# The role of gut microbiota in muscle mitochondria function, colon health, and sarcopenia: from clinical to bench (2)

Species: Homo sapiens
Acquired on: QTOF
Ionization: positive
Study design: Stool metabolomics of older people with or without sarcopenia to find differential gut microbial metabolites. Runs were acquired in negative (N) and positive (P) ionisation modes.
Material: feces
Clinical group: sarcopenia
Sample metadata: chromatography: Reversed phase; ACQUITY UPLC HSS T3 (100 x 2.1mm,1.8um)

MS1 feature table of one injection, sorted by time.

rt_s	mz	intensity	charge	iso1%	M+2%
100	246.145	1.5e3	-	-	-
100	112.953	7.0e2	-	-	-
100	84.045	3.8e2	-	-	-
100	127.956	3.3e2	-	-	-
101	131.950	1.6e3	-	-	-
101	100.944	4.5e2	-	-	-
101	104.993	4.4e2	-	-	-
101	261.163	3.6e2	-	-	-
101	141.005	3.2e2	-	-	-
101	272.937	3.2e2	-	-	-
101	113.963	7.4e2	-	-	-
101	225.121	5.2e2	-	-	-
101	113.030	3.2e2	-	-	-
102	71.953	5.3e2	-	-	-
102	226.118	4.9e2	-	-	-
102	289.939	4.7e2	-	-	-
102	142.953	4.7e2	-	-	-
102	68.995	4.6e2	-	-	-
102	182.081	4.0e2	-	-	-
102	248.102	2.8e2	-	-	-
102	140.093	1.4e3	-	-	-
102	232.003	1.4e3	-	-	-
102	99.979	9.9e2	-	-	-
102	157.974	7.3e2	-	-	-
102	209.092	5.1e2	-	-	-
102	143.019	5.1e2	-	-	-
102	141.102	3.8e2	-	-	-
102	288.107	3.5e2	-	-	-
103	170.996	1.2e3	-	-	-
103	143.118	9.1e2	-	-	-
103	171.981	6.0e2	-	-	-
103	241.117	4.3e2	-	-	-
103	87.044	3.4e2	-	-	-
103	304.185	3.1e2	-	-	-
103	245.982	6.4e2	-	-	-
103	177.949	5.0e2	-	-	-
103	132.958	4.6e2	-	-	-
103	91.015	4.0e2	-	-	-
103	122.096	3.9e2	-	-	-
104	204.142	6.8e2	-	-	-
